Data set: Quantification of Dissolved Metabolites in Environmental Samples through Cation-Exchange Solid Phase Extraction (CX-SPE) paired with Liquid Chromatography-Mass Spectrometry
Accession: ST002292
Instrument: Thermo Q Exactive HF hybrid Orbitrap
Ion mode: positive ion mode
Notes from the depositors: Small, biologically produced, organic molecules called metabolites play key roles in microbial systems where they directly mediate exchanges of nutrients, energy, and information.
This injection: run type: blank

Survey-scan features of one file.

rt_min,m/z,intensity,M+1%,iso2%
9.33,205.109,3.0e4,-,-
9.33,164.082,2.9e4,-,-
9.33,153.102,2.7e4,-,-
9.33,156.991,2.3e4,-,-
9.33,121.076,2.2e4,-,-
9.35,133.064,3.1e4,-,-
9.35,128.071,1.5e4,-,-
9.36,152.071,3.0e4,-,-
9.36,319.055,1.5e4,-,-
9.38,134.081,1.2e5,-,-
9.38,251.055,7.5e4,-,-
9.38,232.062,4.1e4,-,-
9.38,532.440,1.8e4,-,-
9.39,462.143,2.1e4,-,-
9.39,180.102,1.7e4,-,-
9.39,166.086,1.4e4,-,-
9.41,399.347,2.4e4,-,-
9.41,135.044,2.4e4,-,-
9.41,525.106,2.3e4,-,-
9.41,186.222,2.1e4,-,-
9.41,209.154,2.1e4,-,-
9.41,315.158,2.0e4,-,-
9.41,272.152,1.6e4,-,-
9.43,127.073,1.1e5,-,-
9.43,140.057,1.9e4,-,-
9.43,496.221,1.7e4,-,-
9.44,236.082,5.3e4,-,-
9.44,448.164,2.4e4,-,-
9.44,361.603,2.4e4,-,-
9.44,353.207,2.3e4,-,-
9.44,580.687,1.7e4,-,-
9.44,153.066,1.7e4,-,-
9.44,220.133,1.6e4,-,-
9.44,233.112,1.5e4,-,-
9.46,167.154,3.4e4,-,-
9.46,193.002,2.3e4,-,-
9.46,120.081,2.0e4,-,-
9.46,164.107,1.7e4,-,-
9.46,126.086,1.6e4,-,-
9.48,257.152,5.1e4,-,-
9.49,136.022,6.6e4,-,-
9.49,96.056,5.6e4,-,-
9.49,112.062,4.4e4,-,-
9.49,120.056,2.5e4,-,-
9.49,86.097,1.4e4,-,-
9.51,216.095,3.0e4,-,-
9.51,84.081,2.3e4,-,-
9.51,336.147,2.2e4,-,-
9.51,579.278,1.9e4,-,-
9.51,106.066,1.8e4,-,-
9.51,657.255,1.8e4,-,-
9.51,403.594,1.6e4,-,-
9.52,102.067,1.0e5,-,-
9.52,130.098,9.6e4,-,-
9.52,114.103,9.0e4,-,-
9.52,169.108,4.9e4,-,-
9.52,100.051,4.0e4,-,-
9.52,139.098,3.7e4,-,-
9.52,123.067,3.4e4,-,-
9.52,178.108,2.8e4,-,-
9.52,179.093,2.8e4,-,-
9.52,89.035,2.6e4,-,-
9.52,184.108,2.5e4,-,-
9.52,112.095,2.3e4,-,-
9.52,164.093,2.2e4,-,-
9.52,136.076,2.1e4,-,-
9.52,153.102,2.1e4,-,-
9.52,136.971,1.9e4,-,-
9.52,421.173,1.8e4,-,-
9.52,216.124,1.5e4,-,-
9.52,168.065,1.4e4,-,-
9.52,70.041,1.4e4,-,-
9.52,158.118,1.4e4,-,-
9.54,340.619,2.8e4,-,-
9.54,121.076,2.3e4,-,-
9.54,224.100,2.2e4,-,-
9.54,227.295,1.9e4,-,-
9.54,88.022,1.8e4,-,-
9.54,250.941,1.4e4,-,-
9.55,350.612,2.4e4,-,-
9.55,336.326,2.3e4,-,-
9.55,485.135,2.1e4,-,-
9.55,108.081,2.0e4,-,-
9.55,416.216,1.9e4,-,-
9.55,226.211,1.5e4,-,-
9.57,158.081,2.3e4,-,-
9.58,180.102,2.1e4,-,-
9.58,505.221,1.8e4,-,-
9.58,202.180,1.5e4,-,-
9.58,170.096,1.4e4,-,-
9.60,336.180,2.4e4,-,-
9.60,315.301,2.0e4,-,-
9.60,100.040,2.0e4,-,-
9.62,138.055,1.9e4,-,-
9.62,298.176,1.8e4,-,-
9.63,130.098,6.0e4,-,-
9.63,116.082,3.4e4,-,-
9.63,176.092,2.4e4,-,-
9.63,130.061,2.2e4,-,-
9.63,227.175,1.8e4,-,-
9.63,379.172,1.5e4,-,-
9.65,105.045,9.0e4,-,-
9.65,102.067,6.8e4,-,-
9.65,139.098,3.5e4,-,-
9.65,532.721,2.8e4,-,-
9.65,580.687,2.4e4,-,-
9.65,170.129,2.0e4,-,-
9.65,141.077,1.9e4,-,-
9.65,103.956,1.8e4,-,-
9.65,381.110,1.8e4,-,-
9.65,109.102,1.7e4,-,-
9.65,401.248,1.7e4,-,-
9.65,127.050,1.6e4,-,-
9.65,182.129,1.4e4,-,-
9.66,257.150,5.0e4,-,-
9.66,115.051,3.2e4,-,-
9.66,275.278,1.7e4,-,-
9.66,170.027,1.7e4,-,-
9.66,289.176,1.6e4,-,-
9.66,149.060,1.6e4,-,-
9.66,140.034,1.4e4,-,-
9.68,256.059,7.5e4,-,-
9.68,456.156,2.7e4,-,-
9.68,148.112,2.2e4,-,-
9.68,421.582,1.7e4,-,-
9.69,106.087,1.1e5,-,-
9.69,252.049,7.6e4,-,-
9.69,242.223,2.6e4,-,-
9.69,448.164,2.6e4,-,-
9.69,141.102,1.8e4,-,-
9.69,369.599,1.5e4,-,-
9.69,179.118,1.4e4,-,-
9.69,167.118,1.4e4,-,-
9.71,229.199,1.6e4,-,-
9.71,140.071,1.6e4,-,-
9.71,257.165,1.6e4,-,-
9.71,233.112,1.5e4,-,-
9.71,174.113,1.5e4,-,-
9.73,98.985,1.9e4,-,-
9.74,350.612,2.3e4,-,-
9.74,165.066,2.0e4,-,-
9.74,463.136,1.7e4,-,-
9.74,506.039,1.6e4,-,-
9.77,213.094,1.2e5,-,-
9.77,429.198,3.2e4,-,-
9.77,525.106,2.2e4,-,-
9.77,93.034,2.1e4,-,-
9.77,579.688,2.0e4,-,-
9.77,159.031,1.6e4,-,-
9.77,170.097,1.5e4,-,-
9.79,147.055,1.6e4,-,-
9.79,161.096,1.5e4,-,-
9.80,133.063,2.7e4,-,-
9.80,355.934,2.1e4,-,-
9.80,289.176,1.6e4,-,-
9.82,157.170,2.5e4,-,-
9.82,561.082,2.5e4,-,-
9.82,505.222,2.2e4,-,-
9.82,496.221,1.9e4,-,-
9.82,452.322,1.7e4,-,-
9.82,226.211,1.4e4,-,-
9.84,467.147,7.6e4,-,-
9.84,157.134,1.8e4,-,-
9.84,313.996,1.7e4,-,-
9.84,485.135,1.7e4,-,-
9.84,434.039,1.6e4,-,-
9.84,151.050,1.4e4,-,-
9.85,106.053,5.1e4,-,-
9.85,379.592,2.2e4,-,-
9.89,145.986,2.8e4,-,-
9.89,158.096,1.5e4,-,-
9.89,155.082,1.5e4,-,-
9.90,243.134,1.5e4,-,-
9.92,521.217,3.0e4,-,-
9.92,154.050,2.1e4,-,-
9.92,411.261,2.0e4,-,-
9.92,180.102,1.9e4,-,-
9.92,515.988,1.8e4,-,-
9.92,474.646,1.8e4,-,-
9.92,229.072,1.5e4,-,-
9.92,233.915,1.5e4,-,-
9.93,89.035,7.5e4,-,-
9.93,406.203,3.3e4,-,-
9.93,186.222,1.4e4,-,-
9.95,133.063,2.4e4,-,-
9.95,230.150,1.9e4,-,-
9.95,136.971,1.9e4,-,-
9.95,462.143,1.7e4,-,-
9.95,150.091,1.7e4,-,-
9.95,101.108,1.6e4,-,-
9.95,293.039,1.5e4,-,-
9.95,613.245,1.5e4,-,-
9.96,187.144,3.4e4,-,-
9.96,162.113,2.4e4,-,-
9.96,284.161,2.3e4,-,-
9.96,141.066,1.6e4,-,-
9.96,164.107,1.6e4,-,-
9.96,147.984,1.6e4,-,-
9.96,137.107,1.5e4,-,-
9.96,82.053,1.4e4,-,-
